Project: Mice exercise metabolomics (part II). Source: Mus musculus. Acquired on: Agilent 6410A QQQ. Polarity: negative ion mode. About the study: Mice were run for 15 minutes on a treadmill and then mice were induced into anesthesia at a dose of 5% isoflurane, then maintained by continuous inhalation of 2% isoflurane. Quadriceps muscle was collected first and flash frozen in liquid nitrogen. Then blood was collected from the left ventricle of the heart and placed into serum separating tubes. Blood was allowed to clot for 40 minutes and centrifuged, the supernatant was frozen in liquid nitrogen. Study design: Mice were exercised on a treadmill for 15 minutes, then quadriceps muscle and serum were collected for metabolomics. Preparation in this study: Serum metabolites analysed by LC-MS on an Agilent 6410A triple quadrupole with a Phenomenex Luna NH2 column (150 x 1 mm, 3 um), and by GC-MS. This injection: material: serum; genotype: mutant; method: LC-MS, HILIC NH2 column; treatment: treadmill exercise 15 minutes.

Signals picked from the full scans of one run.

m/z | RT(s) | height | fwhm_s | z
754.072 | 505 | 1.1e3 | 18 | -
173.117 | 506 | 1.9e3 | 10 | -
178.051 | 506 | 8.2e2 | 7 | -
1197.620 | 507 | 2.6e3 | 35 | -
1144.101 | 507 | 1.1e3 | 35 | -
1039.063 | 508 | 1.2e3 | 44 | -
1073.106 | 508 | 1.1e3 | 37 | 1
206.010 | 508 | 9.3e2 | 19 | -
214.145 | 509 | 2.0e3 | 10 | -
1162.080 | 509 | 1.6e3 | 41 | 1
898.074 | 510 | 3.6e3 | 46 | 1
247.043 | 510 | 9.5e2 | 7 | -
897.079 | 511 | 2.6e3 | 22 | -
721.463 | 511 | 1.1e3 | 23 | 2
788.038 | 511 | 9.8e2 | 20 | -
913.053 | 511 | 8.1e2 | 49 | -
160.842 | 512 | 8.5e2 | 18 | -
539.137 | 513 | 1.9e3 | 19 | -
763.000 | 513 | 1.3e3 | 31 | -
183.965 | 514 | 9.6e2 | 7 | -
773.055 | 515 | 3.4e3 | 23 | -
772.049 | 515 | 2.2e3 | 21 | -
396.018 | 515 | 1.7e3 | 27 | -
648.045 | 515 | 1.4e3 | 24 | -
789.033 | 515 | 1.3e3 | 26 | -
1043.073 | 515 | 1.1e3 | 21 | -
541.134 | 515 | 8.7e2 | 21 | -
662.022 | 516 | 1.7e3 | 22 | -
647.049 | 516 | 9.0e2 | 25 | -
330.980 | 516 | 8.6e2 | 17 | -
273.001 | 517 | 2.9e3 | 31 | -
722.468 | 517 | 1.7e3 | 30 | 2
259.128 | 517 | 8.9e2 | 10 | -
74.025 | 518 | 1.2e3 | 18 | -
918.059 | 518 | 1.2e3 | 22 | -
809.015 | 518 | 9.6e2 | 21 | -
227.200 | 519 | 9.8e2 | 30 | -
299.104 | 520 | 1.5e3 | 22 | -
793.044 | 520 | 1.4e3 | 21 | -
749.995 | 521 | 3.3e3 | 20 | -
880.040 | 521 | 8.3e2 | 8 | -
241.218 | 521 | 8.0e2 | 26 | -
760.485 | 523 | 1.1e3 | 17 | -
750.496 | 524 | 2.0e3 | 37 | -
230.986 | 524 | 1.5e3 | 23 | -
330.974 | 524 | 1.0e3 | 12 | -
271.152 | 524 | 8.2e2 | 16 | -
558.989 | 525 | 1.6e3 | 21 | -
135.971 | 525 | 7.8e2 | 55 | -
543.014 | 526 | 2.2e3 | 22 | -
199.170 | 526 | 9.1e2 | 51 | -
710.972 | 527 | 2.9e3 | 29 | -
180.990 | 527 | 1.1e3 | 27 | -
751.503 | 527 | 9.8e2 | 37 | 1
594.961 | 528 | 8.5e2 | 30 | -
295.128 | 528 | 8.2e2 | 5 | -
418.001 | 529 | 2.1e3 | 26 | -
177.040 | 529 | 8.5e2 | 14 | -
248.044 | 530 | 8.8e2 | 12 | -
227.066 | 530 | 8.7e2 | 15 | -
710.469 | 531 | 2.7e3 | 30 | -
193.055 | 532 | 1.8e3 | 73 | -
544.978 | 532 | 8.0e2 | 12 | -
256.238 | 533 | 1.3e3 | 64 | -
208.071 | 533 | 1.3e3 | 13 | -
279.235 | 533 | 8.7e2 | 22 | -
308.032 | 534 | 1.8e3 | 21 | -
109.041 | 534 | 1.8e3 | 20 | -
433.974 | 534 | 1.2e3 | 21 | -
705.990 | 534 | 9.5e2 | 63 | -
313.114 | 535 | 1.9e3 | 19 | -
272.004 | 535 | 1.5e3 | 8 | -
330.978 | 535 | 1.0e3 | 30 | -
329.093 | 535 | 8.3e2 | 16 | -
167.044 | 536 | 2.7e3 | 20 | -
235.179 | 536 | 9.3e2 | 12 | -
177.044 | 536 | 8.4e2 | 19 | -
739.001 | 537 | 2.3e3 | 46 | 2
205.019 | 537 | 1.5e3 | 30 | -
183.964 | 538 | 1.9e3 | 44 | -
350.017 | 538 | 8.4e2 | 17 | -
121.031 | 539 | 1.1e3 | 35 | -
197.941 | 539 | 8.6e2 | 15 | -
230.988 | 540 | 1.3e3 | 39 | -
218.995 | 540 | 1.0e3 | 28 | -
187.100 | 541 | 2.0e3 | 22 | -
208.072 | 541 | 1.5e3 | 21 | -
125.097 | 541 | 1.3e3 | 19 | -
265.148 | 541 | 9.7e2 | 35 | -
727.993 | 541 | 8.5e2 | 44 | -
738.499 | 542 | 3.1e3 | 43 | -
726.497 | 542 | 2.8e3 | 40 | -
711.981 | 542 | 2.8e3 | 35 | -
195.812 | 542 | 2.1e3 | 64 | -
159.103 | 542 | 1.8e3 | 17 | -
697.462 | 542 | 1.4e3 | 23 | 2
180.990 | 542 | 1.1e3 | 44 | -
271.151 | 542 | 8.1e2 | 6 | -
130.993 | 543 | 1.4e3 | 80 | -
328.961 | 543 | 8.2e2 | 23 | -
